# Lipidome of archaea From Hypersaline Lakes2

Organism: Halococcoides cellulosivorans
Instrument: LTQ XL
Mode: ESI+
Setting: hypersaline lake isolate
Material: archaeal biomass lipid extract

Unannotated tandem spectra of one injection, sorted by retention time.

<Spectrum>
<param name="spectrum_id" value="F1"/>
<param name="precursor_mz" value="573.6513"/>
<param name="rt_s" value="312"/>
<mz>571.7307</mz>
<relInt>999</relInt>
</Spectrum>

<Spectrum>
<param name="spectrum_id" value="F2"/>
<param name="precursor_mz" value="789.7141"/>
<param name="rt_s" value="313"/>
<mz>406.3788 573.5580 574.6957 575.6341 771.5475 787.6122</mz>
<relInt>64 160 86 92 74 999</relInt>
</Spectrum>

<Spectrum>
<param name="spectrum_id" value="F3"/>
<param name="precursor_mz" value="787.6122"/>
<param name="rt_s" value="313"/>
<mz>571.5784 572.9477 573.5554 574.5595 575.7250 587.6448 588.6807 769.6160 770.5946 787.6234</mz>
<relInt>27 35 518 104 21 128 22 215 69 999</relInt>
</Spectrum>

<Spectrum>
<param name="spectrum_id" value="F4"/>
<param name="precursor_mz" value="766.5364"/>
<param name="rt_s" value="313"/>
<mz>406.4081 407.4277 531.5411 549.4455 565.4944 729.5885 730.6093 731.6462 745.6163 746.7989 747.5687 748.6057 749.6390 763.6776</mz>
<relInt>999 278 159 285 146 491 211 211 240 526 611 360 340 151</relInt>
</Spectrum>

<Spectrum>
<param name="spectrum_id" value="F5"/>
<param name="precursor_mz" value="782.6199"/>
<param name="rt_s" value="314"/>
<mz>201.1963 203.1812 245.2302 271.3079 325.2499 339.2822 531.5397 549.5333 729.5437 747.4802 762.6204 763.6315 764.6900 765.5952</mz>
<relInt>134 100 89 82 88 113 553 999 376 404 79 233 158 968</relInt>
</Spectrum>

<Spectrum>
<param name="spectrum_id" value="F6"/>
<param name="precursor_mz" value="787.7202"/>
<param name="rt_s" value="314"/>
<mz>173.2163 534.5991 552.6076 573.6127 574.6127 575.6631 587.6286 588.6177 750.8187 768.6484 769.6688 770.6597 771.4749 785.6052</mz>
<relInt>55 65 96 999 348 156 185 62 59 91 352 159 209 164</relInt>
</Spectrum>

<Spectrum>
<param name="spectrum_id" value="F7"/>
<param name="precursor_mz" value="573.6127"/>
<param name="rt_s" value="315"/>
<mz>371.7786 571.5549</mz>
<relInt>47 999</relInt>
</Spectrum>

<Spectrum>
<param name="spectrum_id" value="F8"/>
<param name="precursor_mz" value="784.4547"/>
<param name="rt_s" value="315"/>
<mz>531.4407 532.5048 533.6409 549.4847 550.5732 551.5148 729.5779 730.6458 747.5609 748.5486 765.0695 765.7800 766.6301 767.5942</mz>
<relInt>434 293 185 867 440 290 209 300 250 263 223 999 560 279</relInt>
</Spectrum>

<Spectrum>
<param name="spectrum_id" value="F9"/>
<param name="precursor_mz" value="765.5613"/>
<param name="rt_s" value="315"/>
<mz>406.3971 407.4874 531.5723 549.5441 565.6940 727.7055 729.6789 731.6889 744.4743 745.6174 746.6901 747.6423 748.7503 749.7025</mz>
<relInt>999 213 176 316 130 127 475 131 152 925 410 638 257 162</relInt>
</Spectrum>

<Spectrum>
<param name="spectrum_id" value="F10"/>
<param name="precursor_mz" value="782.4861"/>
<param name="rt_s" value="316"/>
<mz>201.2142 227.2411 257.2520 381.4325 513.4678 531.5396 549.5956 729.6511 746.9014 747.5446 762.6212 763.6494 764.8168 765.5555</mz>
<relInt>121 93 99 96 91 610 999 375 106 291 115 268 268 917</relInt>
</Spectrum>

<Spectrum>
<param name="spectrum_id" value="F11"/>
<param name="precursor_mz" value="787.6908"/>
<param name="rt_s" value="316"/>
<mz>534.5650 552.7037 571.6642 573.5646 574.5306 575.6569 587.4382 588.5627 750.5659 768.5607 769.5436 770.5659 771.5901 785.7193</mz>
<relInt>51 121 60 999 365 164 182 86 61 134 359 199 208 156</relInt>
</Spectrum>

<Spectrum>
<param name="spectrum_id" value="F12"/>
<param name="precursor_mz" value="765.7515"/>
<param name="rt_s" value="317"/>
<mz>381.4187 406.3757 407.4767 531.4717 549.5919 565.5533 729.6378 730.6307 745.6210 746.6180 747.5794 748.5604 749.6752 763.8129</mz>
<relInt>148 999 232 137 275 158 489 146 937 552 685 243 204 167</relInt>
</Spectrum>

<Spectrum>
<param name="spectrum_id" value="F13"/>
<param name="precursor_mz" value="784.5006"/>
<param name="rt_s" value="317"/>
<mz>531.5372 532.5999 533.6688 549.4822 550.5195 551.5846 729.6467 730.6479 747.4630 748.6423 764.7907 765.5822 766.5706 767.6938</mz>
<relInt>517 331 173 999 648 307 287 314 280 293 206 937 911 302</relInt>
</Spectrum>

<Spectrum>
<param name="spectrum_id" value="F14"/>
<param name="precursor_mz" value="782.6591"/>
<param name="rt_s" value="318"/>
<mz>201.2030 227.2892 245.2984 381.3690 531.4962 549.5375 565.5992 729.6900 746.8796 747.5767 762.7938 763.6731 764.7018 765.5130</mz>
<relInt>126 96 90 89 617 999 86 390 125 378 106 212 185 928</relInt>
</Spectrum>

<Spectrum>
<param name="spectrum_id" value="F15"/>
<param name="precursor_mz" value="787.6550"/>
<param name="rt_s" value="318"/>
<mz>237.1133 552.5803 573.5535 574.5688 575.5889 587.5023 588.5695 751.6176 768.7173 769.6727 770.6410 771.5845 785.5746 787.6469</mz>
<relInt>38 47 824 317 98 126 57 65 121 234 134 124 113 999</relInt>
</Spectrum>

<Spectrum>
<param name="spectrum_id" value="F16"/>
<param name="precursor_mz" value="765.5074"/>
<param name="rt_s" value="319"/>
<mz>368.3694 406.4615 407.4305 531.5782 549.6559 727.6935 729.6047 730.6140 744.6162 745.6035 746.7376 747.6879 748.7736 763.6861</mz>
<relInt>247 788 224 172 248 160 437 154 308 999 737 621 199 140</relInt>
</Spectrum>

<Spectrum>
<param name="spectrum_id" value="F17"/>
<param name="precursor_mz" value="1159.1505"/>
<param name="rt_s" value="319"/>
<mz>233.1907 299.9153 531.7452 590.2996 618.9351 772.7234 773.7476 774.6649 788.9399 830.6563 842.7694 843.7556 1156.1945 1156.9417</mz>
<relInt>402 390 373 579 335 620 995 819 417 357 891 787 513 999</relInt>
</Spectrum>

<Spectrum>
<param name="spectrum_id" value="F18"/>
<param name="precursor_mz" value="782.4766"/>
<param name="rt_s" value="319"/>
<mz>201.0865 257.2310 269.2196 325.3962 393.4791 531.5881 549.5638 729.5937 746.7526 747.6446 762.7372 763.6081 764.7125 765.5184</mz>
<relInt>153 117 113 103 104 602 999 519 113 449 173 290 348 983</relInt>
</Spectrum>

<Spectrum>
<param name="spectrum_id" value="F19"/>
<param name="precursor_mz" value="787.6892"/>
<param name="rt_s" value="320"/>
<mz>237.2847 552.5889 571.5598 573.5755 574.5490 575.5056 587.6001 588.4868 751.5495 768.7931 769.6483 770.6509 771.6619 785.7409</mz>
<relInt>48 58 62 999 362 161 173 82 57 132 389 176 115 221</relInt>
</Spectrum>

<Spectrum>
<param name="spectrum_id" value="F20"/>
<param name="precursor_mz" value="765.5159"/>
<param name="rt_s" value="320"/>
<mz>406.5009 531.5901 549.5288 727.6301 728.7850 729.6384 744.6352 745.6392 746.7919 747.6260 748.5430 749.5784 762.7728 763.6817</mz>
<relInt>602 165 263 148 124 363 250 999 642 578 204 152 144 195</relInt>
</Spectrum>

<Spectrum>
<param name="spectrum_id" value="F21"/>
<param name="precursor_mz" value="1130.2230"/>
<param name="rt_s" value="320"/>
<mz>291.1294 328.7371 406.4648 416.0992 444.8850 465.3651 531.9755 561.0609 771.8248 789.6683 906.7720 1092.2095 1127.4937 1128.2156</mz>
<relInt>702 820 815 774 919 637 615 598 748 665 657 936 999 857</relInt>
</Spectrum>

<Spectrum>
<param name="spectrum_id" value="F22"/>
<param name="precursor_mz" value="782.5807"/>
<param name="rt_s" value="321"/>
<mz>201.2449 257.3001 339.3612 393.4548 531.5709 549.4365 729.7330 745.6091 746.7544 747.6807 762.6044 763.6659 764.8542 765.6661</mz>
<relInt>104 130 83 94 549 999 397 117 135 399 90 319 296 847</relInt>
</Spectrum>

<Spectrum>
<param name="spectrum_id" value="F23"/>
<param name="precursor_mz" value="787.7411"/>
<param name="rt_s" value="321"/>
<mz>517.3508 552.4555 571.6161 573.5126 574.5818 575.5820 587.5923 588.6579 767.9072 768.7357 769.5634 770.5842 771.6044 785.7425</mz>
<relInt>49 60 58 999 398 155 174 71 54 90 368 176 131 207</relInt>
</Spectrum>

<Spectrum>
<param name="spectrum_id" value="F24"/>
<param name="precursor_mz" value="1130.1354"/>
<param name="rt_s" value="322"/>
<mz>233.1708 291.2935 299.6781 357.8450 386.7150 406.4803 407.4846 619.1335 656.7454 790.6533 851.0106 1081.6342 1112.9412 1127.8607</mz>
<relInt>395 436 321 370 357 423 434 381 380 452 438 409 320 999</relInt>
</Spectrum>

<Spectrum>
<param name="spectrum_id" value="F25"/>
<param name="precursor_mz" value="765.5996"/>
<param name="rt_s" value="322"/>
<mz>406.4528 407.4717 531.6234 549.5423 727.6750 729.5823 731.7139 744.8101 745.6856 746.6784 747.6322 748.5219 749.5084 763.7391</mz>
<relInt>543 193 126 201 157 269 105 114 999 526 600 187 156 228</relInt>
</Spectrum>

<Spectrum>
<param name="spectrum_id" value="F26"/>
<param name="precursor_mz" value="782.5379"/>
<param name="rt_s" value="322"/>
<mz>201.1680 339.3289 531.6129 549.5536 721.6316 729.6689 745.6846 747.0278 747.7503 762.8193 763.6837 764.8057 765.5908 780.6733</mz>
<relInt>89 116 496 756 93 419 123 188 287 118 323 241 999 102</relInt>
</Spectrum>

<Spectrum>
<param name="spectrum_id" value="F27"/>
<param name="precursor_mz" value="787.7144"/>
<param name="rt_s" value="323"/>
<mz>368.3601 552.6432 571.7393 573.5709 574.5575 575.6386 587.5429 588.5817 751.6887 768.6654 769.6664 770.5771 771.6774 785.6727</mz>
<relInt>66 56 57 999 321 198 179 85 56 81 367 202 108 233</relInt>
</Spectrum>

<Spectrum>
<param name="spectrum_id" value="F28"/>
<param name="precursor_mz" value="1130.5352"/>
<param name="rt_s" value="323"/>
<mz>233.1698 291.1032 329.3475 386.8319 465.2597 619.2997 647.8271 734.8788 772.6837 793.2764 822.3613 880.3602 1127.9736 1128.8945</mz>
<relInt>649 666 353 516 659 512 356 399 373 368 366 361 999 376</relInt>
</Spectrum>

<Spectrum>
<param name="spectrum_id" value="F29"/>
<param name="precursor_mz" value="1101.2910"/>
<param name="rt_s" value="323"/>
<mz>291.0712 328.7267 416.0778 465.2845 473.8777 531.8425 672.5899 676.7207 730.6360 788.6132 790.6035 848.6354 1080.8472 1098.7969</mz>
<relInt>920 861 559 808 694 577 675 561 863 769 666 614 655 999</relInt>
</Spectrum>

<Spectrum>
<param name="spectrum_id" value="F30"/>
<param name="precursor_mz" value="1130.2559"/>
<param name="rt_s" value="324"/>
<mz>270.7347 291.1370 299.7642 349.0936 416.0853 445.0646 465.3135 473.9774 561.0588 590.3885 705.9011 908.9871 1080.7611 1127.7710</mz>
<relInt>623 969 671 854 662 750 697 883 657 658 612 876 762 999</relInt>
</Spectrum>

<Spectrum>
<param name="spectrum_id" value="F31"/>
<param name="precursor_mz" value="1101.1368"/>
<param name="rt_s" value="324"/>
<mz>233.1933 299.6732 415.8895 465.2893 474.0204 502.7346 523.2421 531.9903 560.9470 614.3292 619.0022 730.6422 1080.8049 1099.0690</mz>
<relInt>999 575 549 560 564 489 780 765 531 629 983 519 535 605</relInt>
</Spectrum>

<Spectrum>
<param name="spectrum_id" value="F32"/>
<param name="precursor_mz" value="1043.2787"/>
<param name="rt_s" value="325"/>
<mz>233.1353 291.3267 328.7962 407.3470 415.8777 465.3307 474.0337 502.8571 532.1187 561.0679 676.7850 677.5151 962.7847 1040.6628</mz>
<relInt>999 955 490 443 531 477 563 679 468 427 413 386 402 418</relInt>
</Spectrum>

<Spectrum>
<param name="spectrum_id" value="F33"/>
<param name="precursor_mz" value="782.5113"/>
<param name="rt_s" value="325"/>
<mz>339.3871 531.5681 549.4149 615.4781 721.7151 729.6069 745.6137 746.6060 747.5236 762.6324 763.6844 764.5795 765.5881 780.6455</mz>
<relInt>107 457 719 175 131 423 171 151 433 243 394 357 999 130</relInt>
</Spectrum>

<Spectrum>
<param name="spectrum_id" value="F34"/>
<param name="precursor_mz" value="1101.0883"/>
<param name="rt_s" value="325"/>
<mz>233.0693 291.0924 416.1273 425.2665 444.6899 473.8072 502.7747 561.1785 590.0402 614.6107 735.1180 764.2374 848.7635 1098.9742</mz>
<relInt>997 999 549 597 561 591 700 740 581 527 852 658 559 562</relInt>
</Spectrum>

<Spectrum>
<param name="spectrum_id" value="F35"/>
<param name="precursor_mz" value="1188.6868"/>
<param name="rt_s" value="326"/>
<mz>291.2332 473.8165 523.4536 560.9991 772.6271 788.7948 790.6299 802.9615 803.6133 804.6559 848.6157 1022.9729 1185.8879 1186.9496</mz>
<relInt>254 406 310 200 256 207 249 220 759 283 201 261 999 366</relInt>
</Spectrum>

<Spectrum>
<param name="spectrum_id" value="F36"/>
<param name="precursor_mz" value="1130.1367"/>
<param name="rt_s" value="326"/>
<mz>233.1143 349.2409 357.9290 415.7378 445.0863 473.8961 523.0306 531.9915 589.9162 618.6683 672.8304 964.8228 1127.2925 1128.0807</mz>
<relInt>468 507 349 419 339 429 466 458 344 443 344 363 364 999</relInt>
</Spectrum>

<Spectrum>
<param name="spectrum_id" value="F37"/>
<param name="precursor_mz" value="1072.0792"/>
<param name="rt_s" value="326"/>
<mz>233.0972 291.1768 328.7846 349.1816 406.4603 407.3784 415.7600 465.1813 473.9562 532.1964 590.1983 619.0839 677.1477 1069.8522</mz>
<relInt>940 819 876 537 740 999 530 582 562 500 553 544 682 847</relInt>
</Spectrum>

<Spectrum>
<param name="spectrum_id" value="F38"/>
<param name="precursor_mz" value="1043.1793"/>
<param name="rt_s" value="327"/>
<mz>233.2666 291.1843 299.7131 349.3857 407.2906 415.8257 445.1497 465.3466 503.2401 532.0012 589.7593 677.4902 730.5943 909.0605</mz>
<relInt>999 897 634 601 775 609 866 773 639 798 514 500 793 461</relInt>
</Spectrum>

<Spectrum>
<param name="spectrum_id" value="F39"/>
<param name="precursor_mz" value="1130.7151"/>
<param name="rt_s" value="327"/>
<mz>328.7516 357.7294 407.3911 445.1630 465.1747 473.7672 503.0541 647.9629 764.1754 788.5266 964.8459 1111.6680 1127.9454 1129.1052</mz>
<relInt>485 582 373 355 487 329 454 492 412 524 479 416 999 436</relInt>
</Spectrum>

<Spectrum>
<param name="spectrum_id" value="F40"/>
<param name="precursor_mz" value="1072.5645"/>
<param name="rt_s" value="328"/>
<mz>233.0880 270.7450 291.1732 328.7869 349.2054 386.8060 407.3588 465.0862 531.9677 590.1786 614.5400 677.1193 734.9804 1069.9109</mz>
<relInt>999 431 752 572 534 640 782 484 461 706 420 437 400 560</relInt>
</Spectrum>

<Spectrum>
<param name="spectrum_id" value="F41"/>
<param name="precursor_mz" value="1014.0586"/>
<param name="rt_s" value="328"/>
<mz>233.1667 291.0778 349.1742 350.3404 357.7504 407.3791 415.9787 444.7590 589.9998 618.9087 677.0528 730.5777 764.1049 1011.8689</mz>
<relInt>905 923 590 999 540 553 605 408 390 431 464 462 416 911</relInt>
</Spectrum>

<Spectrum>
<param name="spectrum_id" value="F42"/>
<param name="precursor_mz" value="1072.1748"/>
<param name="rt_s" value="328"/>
<mz>233.1523 270.7732 299.7037 349.0518 407.4362 415.9547 444.6585 465.3560 473.9842 503.4866 531.8241 648.1644 732.7465 1069.7762</mz>
<relInt>999 500 586 461 907 413 537 545 775 497 464 438 426 936</relInt>
</Spectrum>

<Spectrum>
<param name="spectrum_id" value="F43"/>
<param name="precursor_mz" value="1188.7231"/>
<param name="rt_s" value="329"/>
<mz>291.1747 299.6941 328.3946 465.2014 560.9349 590.0056 618.7328 714.5153 730.6834 789.9719 803.7011 804.7578 1186.0786 1187.1147</mz>
<relInt>441 249 327 332 320 241 202 220 206 195 999 398 934 279</relInt>
</Spectrum>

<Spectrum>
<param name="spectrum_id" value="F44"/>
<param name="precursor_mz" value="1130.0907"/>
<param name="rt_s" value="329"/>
<mz>233.1732 270.7029 291.1273 299.6756 349.1662 357.9860 406.8620 465.5271 474.0903 561.2305 788.5643 846.6720 906.6907 1127.9329</mz>
<relInt>640 466 999 595 521 496 510 390 497 524 403 392 410 818</relInt>
</Spectrum>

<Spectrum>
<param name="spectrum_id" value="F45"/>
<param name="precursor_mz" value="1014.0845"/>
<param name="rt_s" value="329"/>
<mz>233.1867 291.2112 350.4258 386.8687 407.1292 415.8384 465.1479 474.0336 503.0005 561.1340 648.0591 706.1274 790.5637 1011.8254</mz>
<relInt>945 999 849 572 759 479 473 534 480 416 413 490 464 842</relInt>
</Spectrum>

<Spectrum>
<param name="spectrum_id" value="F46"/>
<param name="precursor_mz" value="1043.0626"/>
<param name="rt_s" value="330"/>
<mz>233.2064 291.1650 349.1762 357.7789 407.3711 415.9399 444.8143 465.2958 502.9525 560.9234 648.3539 676.9777 706.1303 764.4057</mz>
<relInt>999 646 620 450 405 584 448 528 504 553 733 507 463 418</relInt>
</Spectrum>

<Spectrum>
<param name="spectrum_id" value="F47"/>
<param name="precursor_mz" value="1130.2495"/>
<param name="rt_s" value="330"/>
<mz>233.0567 290.7474 349.3695 407.3475 415.9431 444.9991 531.5540 540.4395 561.1420 788.6547 793.0421 964.6215 1080.7617 1127.7166</mz>
<relInt>511 397 368 379 303 569 304 368 419 318 352 342 311 999</relInt>
</Spectrum>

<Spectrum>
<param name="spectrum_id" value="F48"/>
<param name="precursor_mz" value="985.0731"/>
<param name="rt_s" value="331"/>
<mz>233.2564 291.1703 349.1139 407.3268 416.0577 444.9600 465.4634 473.7458 503.1693 532.0286 561.0219 618.7362 648.0988 982.9454</mz>
<relInt>999 948 739 796 766 657 626 625 699 791 633 645 685 624</relInt>
</Spectrum>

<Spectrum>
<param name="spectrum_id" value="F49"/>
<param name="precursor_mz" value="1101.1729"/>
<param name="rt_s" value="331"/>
<mz>233.0990 291.0191 349.0394 357.7750 407.0295 415.8748 465.3260 473.9685 503.0444 531.7887 616.6810 647.7432 674.6590 735.3840</mz>
<relInt>999 798 529 481 673 605 461 767 633 473 474 471 583 757</relInt>
</Spectrum>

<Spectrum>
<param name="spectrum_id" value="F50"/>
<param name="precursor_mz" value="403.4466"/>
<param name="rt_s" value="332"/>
<mz>89.0218 133.0734 151.1237 341.2998</mz>
<relInt>158 257 999 99</relInt>
</Spectrum>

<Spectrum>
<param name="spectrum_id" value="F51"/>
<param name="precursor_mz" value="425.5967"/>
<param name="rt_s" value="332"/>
<mz>175.0172 241.2284 281.3232 349.2022 363.4138 388.4165 389.4233 405.4337 407.4447 408.3459 409.4042 416.1849 416.8319 423.4668</mz>
<relInt>125 113 100 110 88 90 109 615 999 491 125 220 202 720</relInt>
</Spectrum>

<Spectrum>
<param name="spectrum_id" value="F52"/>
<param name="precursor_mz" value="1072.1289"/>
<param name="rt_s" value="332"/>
<mz>233.2862 270.7661 291.1910 328.7656 357.6821 386.8160 407.3525 465.4142 502.8599 560.9016 598.5757 732.4709 848.8804 1070.0623</mz>
<relInt>999 803 754 616 487 586 753 609 688 518 494 499 727 844</relInt>
</Spectrum>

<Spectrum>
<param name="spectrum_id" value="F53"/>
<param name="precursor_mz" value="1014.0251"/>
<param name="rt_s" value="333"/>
<mz>233.1066 270.8057 291.1150 299.7574 349.3242 357.7102 386.7527 445.0292 473.9830 502.9851 531.8941 561.3491 676.9609 1011.7187</mz>
<relInt>999 836 850 410 486 743 485 524 560 533 429 746 448 553</relInt>
</Spectrum>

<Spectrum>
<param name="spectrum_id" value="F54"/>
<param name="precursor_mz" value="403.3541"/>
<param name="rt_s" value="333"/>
<mz>89.0873 133.0627 151.0948 152.0668 341.2709</mz>
<relInt>171 233 999 44 134</relInt>
</Spectrum>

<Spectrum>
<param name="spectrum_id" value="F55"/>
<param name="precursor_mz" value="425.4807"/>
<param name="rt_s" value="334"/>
<mz>95.1164 233.0504 255.1944 275.2245 279.2011 313.3502 387.3883 391.2767 397.1709 405.3835 406.4020 407.4944 416.0709 423.4589</mz>
<relInt>66 74 74 54 79 93 65 52 60 377 707 999 238 347</relInt>
</Spectrum>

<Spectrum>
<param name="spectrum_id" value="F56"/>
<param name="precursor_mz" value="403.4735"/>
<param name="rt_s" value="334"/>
<mz>89.1025 133.1106 151.0981 152.1935 341.2524</mz>
<relInt>155 241 999 51 113</relInt>
</Spectrum>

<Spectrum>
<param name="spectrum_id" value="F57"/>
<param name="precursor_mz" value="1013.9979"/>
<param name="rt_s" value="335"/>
<mz>233.1175 270.8361 291.1581 299.8348 328.6987 349.1214 350.3143 357.8604 407.1924 503.0060 532.0945 619.0356 648.0627 1011.7393</mz>
<relInt>999 596 977 493 492 622 473 500 609 499 488 467 552 586</relInt>
</Spectrum>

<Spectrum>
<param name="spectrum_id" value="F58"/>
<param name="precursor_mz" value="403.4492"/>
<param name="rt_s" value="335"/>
<mz>89.1075 133.1534 151.1118 152.0669 341.3288</mz>
<relInt>178 229 999 40 118</relInt>
</Spectrum>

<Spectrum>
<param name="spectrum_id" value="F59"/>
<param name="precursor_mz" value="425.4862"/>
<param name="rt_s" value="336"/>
<mz>173.1415 175.1662 233.2966 243.2909 313.3823 337.3583 365.4189 405.4355 406.3701 407.2563 408.4772 409.2814 416.4538 423.4577</mz>
<relInt>104 229 147 83 121 75 115 466 978 799 350 85 168 999</relInt>
</Spectrum>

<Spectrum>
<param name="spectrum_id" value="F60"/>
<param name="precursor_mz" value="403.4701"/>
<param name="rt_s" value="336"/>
<mz>89.0790 133.0695 151.1448 152.0911 341.3076</mz>
<relInt>170 244 999 54 119</relInt>
</Spectrum>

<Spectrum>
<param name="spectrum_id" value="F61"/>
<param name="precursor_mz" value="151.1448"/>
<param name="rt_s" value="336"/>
<mz>63.0726 89.1260 133.1092 134.1495</mz>
<relInt>49 999 860 46</relInt>
</Spectrum>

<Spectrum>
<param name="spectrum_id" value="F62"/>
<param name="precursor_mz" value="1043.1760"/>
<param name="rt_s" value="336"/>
<mz>233.2189 291.1914 349.2528 357.8296 407.2366 415.8660 425.2894 444.8389 465.4249 473.8430 560.9380 590.1138 618.9517 672.5223</mz>
<relInt>918 999 937 499 851 626 483 562 472 440 635 595 735 499</relInt>
</Spectrum>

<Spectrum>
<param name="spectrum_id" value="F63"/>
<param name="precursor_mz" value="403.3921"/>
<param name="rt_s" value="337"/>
<mz>89.1162 133.1490 151.1151 152.1998 341.3613</mz>
<relInt>172 230 999 42 125</relInt>
</Spectrum>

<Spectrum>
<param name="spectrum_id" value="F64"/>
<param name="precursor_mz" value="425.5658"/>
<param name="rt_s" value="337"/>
<mz>155.2017 174.9543 229.2789 231.1172 291.3549 299.2570 316.3125 389.2770 390.4336 405.3522 406.4280 407.3281 408.3950 416.2853</mz>
<relInt>98 136 89 142 174 95 94 121 105 921 812 999 272 214</relInt>
</Spectrum>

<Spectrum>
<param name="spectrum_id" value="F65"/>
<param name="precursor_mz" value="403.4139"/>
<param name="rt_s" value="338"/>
<mz>89.0966 133.1200 151.1456 152.1894 341.3208</mz>
<relInt>165 254 999 47 125</relInt>
</Spectrum>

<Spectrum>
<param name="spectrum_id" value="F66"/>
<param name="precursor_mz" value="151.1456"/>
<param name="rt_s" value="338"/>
<mz>63.1511 89.0818 107.1796 133.1702</mz>
<relInt>42 999 172 868</relInt>
</Spectrum>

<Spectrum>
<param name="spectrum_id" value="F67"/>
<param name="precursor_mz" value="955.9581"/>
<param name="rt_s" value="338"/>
<mz>233.1435 291.2231 328.7174 349.2379 386.8139 407.1536 444.7565 465.1102 474.1233 502.6677 532.0841 677.1111 706.2114 953.7252</mz>
<relInt>999 860 620 548 528 711 503 494 549 472 489 524 605 486</relInt>
</Spectrum>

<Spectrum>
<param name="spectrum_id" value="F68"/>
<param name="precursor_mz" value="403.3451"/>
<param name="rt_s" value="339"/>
<mz>89.0705 133.0725 151.0971 152.1625 341.2373</mz>
<relInt>169 233 999 41 123</relInt>
</Spectrum>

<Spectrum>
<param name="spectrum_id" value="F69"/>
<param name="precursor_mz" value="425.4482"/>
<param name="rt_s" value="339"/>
<mz>126.9237 183.2086 201.2477 257.9585 271.2747 291.1846 361.4010 387.2787 389.1437 406.3994 407.3737 408.4519 409.4909 416.4528</mz>
<relInt>72 73 85 67 75 112 78 109 87 999 765 200 122 220</relInt>
</Spectrum>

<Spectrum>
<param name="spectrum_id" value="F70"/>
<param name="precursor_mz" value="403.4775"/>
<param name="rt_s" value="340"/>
<mz>89.0540 133.1469 151.1621 152.1842 341.2999</mz>
<relInt>167 230 999 51 113</relInt>
</Spectrum>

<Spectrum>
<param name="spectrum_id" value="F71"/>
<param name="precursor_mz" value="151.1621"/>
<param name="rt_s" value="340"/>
<mz>63.3556 89.1135 107.1080 133.1822 134.2178</mz>
<relInt>40 866 122 999 53</relInt>
</Spectrum>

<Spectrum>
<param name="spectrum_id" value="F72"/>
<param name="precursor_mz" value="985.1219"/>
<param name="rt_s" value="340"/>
<mz>233.1743 270.7418 291.1666 328.8011 349.0566 386.8766 407.1884 415.9918 473.7562 493.2764 532.1122 561.0811 590.0071 618.8642</mz>
<relInt>999 469 537 458 611 634 595 595 560 616 519 549 523 488</relInt>
</Spectrum>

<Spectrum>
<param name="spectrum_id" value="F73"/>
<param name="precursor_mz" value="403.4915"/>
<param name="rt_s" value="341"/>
<mz>151.1068 341.3306</mz>
<relInt>999 107</relInt>
</Spectrum>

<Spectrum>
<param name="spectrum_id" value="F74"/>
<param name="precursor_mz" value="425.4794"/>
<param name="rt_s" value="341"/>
<mz>175.1498 233.0191 405.3982 406.4328 407.4027 408.4995 416.3565 423.4391</mz>
<relInt>67 46 114 350 225 54 43 999</relInt>
</Spectrum>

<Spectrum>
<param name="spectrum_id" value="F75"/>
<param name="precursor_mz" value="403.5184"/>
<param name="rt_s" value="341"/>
<mz>133.1138 151.1235 152.1270 341.3053</mz>
<relInt>241 999 53 120</relInt>
</Spectrum>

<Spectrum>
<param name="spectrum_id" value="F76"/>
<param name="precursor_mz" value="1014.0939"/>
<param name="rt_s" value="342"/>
<mz>233.1788 270.8688 291.2151 328.9631 349.2484 386.8122 407.3516 415.7778 445.0264 465.3340 473.8292 503.0228 560.8470 1011.9101</mz>
<relInt>999 629 636 633 619 573 675 431 587 369 528 419 424 626</relInt>
</Spectrum>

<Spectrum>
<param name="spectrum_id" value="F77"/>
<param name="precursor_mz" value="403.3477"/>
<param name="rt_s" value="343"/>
<mz>89.0523 133.1230 151.1362 341.3439</mz>
<relInt>167 240 999 107</relInt>
</Spectrum>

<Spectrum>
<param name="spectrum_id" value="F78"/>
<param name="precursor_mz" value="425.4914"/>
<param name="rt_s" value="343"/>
<mz>325.3522 406.4594 407.2890 423.5145</mz>
<relInt>45 234 309 999</relInt>
</Spectrum>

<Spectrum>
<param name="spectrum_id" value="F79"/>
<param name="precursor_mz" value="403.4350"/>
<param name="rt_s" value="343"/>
<mz>89.0629 133.0825 151.1411 152.0982 341.3577</mz>
<relInt>151 245 999 48 119</relInt>
</Spectrum>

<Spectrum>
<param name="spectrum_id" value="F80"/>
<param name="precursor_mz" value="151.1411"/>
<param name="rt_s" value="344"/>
<mz>63.1709 89.1841 90.2694 107.1536 133.2019 134.1400</mz>
<relInt>97 962 48 133 999 73</relInt>
</Spectrum>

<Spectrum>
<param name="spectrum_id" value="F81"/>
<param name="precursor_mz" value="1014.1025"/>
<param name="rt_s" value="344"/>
<mz>233.1204 270.7400 291.0804 328.7662 350.3538 357.9222 386.9391 407.1514 445.0526 465.2503 474.0914 614.3478 648.1437 1011.7499</mz>
<relInt>999 495 624 460 430 397 431 639 437 357 407 330 372 447</relInt>
</Spectrum>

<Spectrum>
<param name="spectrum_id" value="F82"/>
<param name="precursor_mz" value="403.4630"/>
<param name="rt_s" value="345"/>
<mz>89.0945 133.1279 151.1921 152.1211 341.3264</mz>
<relInt>156 261 999 46 118</relInt>
</Spectrum>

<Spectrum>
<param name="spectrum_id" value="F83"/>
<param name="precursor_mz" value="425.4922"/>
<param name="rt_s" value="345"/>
<mz>233.2247 405.3608 406.4333 407.4450 408.4006 416.3795 423.3889</mz>
<relInt>66 124 257 269 60 55 999</relInt>
</Spectrum>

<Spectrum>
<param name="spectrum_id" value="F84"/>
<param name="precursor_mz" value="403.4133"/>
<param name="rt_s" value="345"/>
<mz>89.1102 133.1447 152.1638 253.1682 341.3154 342.4059 385.3420</mz>
<relInt>629 999 212 49 408 87 68</relInt>
</Spectrum>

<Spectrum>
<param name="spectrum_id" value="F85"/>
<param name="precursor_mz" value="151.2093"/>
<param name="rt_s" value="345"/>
<mz>63.1991 89.1255 107.1866 133.1200</mz>
<relInt>44 999 215 885</relInt>
</Spectrum>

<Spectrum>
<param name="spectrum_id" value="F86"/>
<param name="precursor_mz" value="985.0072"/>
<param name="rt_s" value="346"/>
<mz>233.1373 290.9956 299.6827 328.6899 349.1039 406.8911 415.9433 444.7925 465.3192 474.1288 532.1501 589.9329 730.5793 967.6433</mz>
<relInt>999 720 500 638 686 454 473 334 474 411 559 649 348 330</relInt>
</Spectrum>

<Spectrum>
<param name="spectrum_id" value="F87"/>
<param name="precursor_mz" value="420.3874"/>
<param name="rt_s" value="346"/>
<mz>401.3772 402.5938 403.4599 404.4454</mz>
<relInt>106 47 999 160</relInt>
</Spectrum>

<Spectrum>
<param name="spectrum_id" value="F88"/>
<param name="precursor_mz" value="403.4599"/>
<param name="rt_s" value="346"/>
<mz>89.0782 133.1238 151.1002 341.3048</mz>
<relInt>168 261 999 122</relInt>
</Spectrum>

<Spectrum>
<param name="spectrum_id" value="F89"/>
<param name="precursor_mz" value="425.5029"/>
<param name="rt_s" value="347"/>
<mz>233.1352 405.4729 406.4159 407.3749 408.4092 423.4128</mz>
<relInt>41 118 158 230 64 999</relInt>
</Spectrum>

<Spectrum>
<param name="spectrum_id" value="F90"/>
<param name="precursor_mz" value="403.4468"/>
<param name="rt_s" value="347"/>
<mz>89.1011 151.1271 152.1423 341.3045</mz>
<relInt>156 999 49 114</relInt>
</Spectrum>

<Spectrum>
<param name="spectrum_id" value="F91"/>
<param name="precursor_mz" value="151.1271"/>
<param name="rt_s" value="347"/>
<mz>133.1540</mz>
<relInt>999</relInt>
</Spectrum>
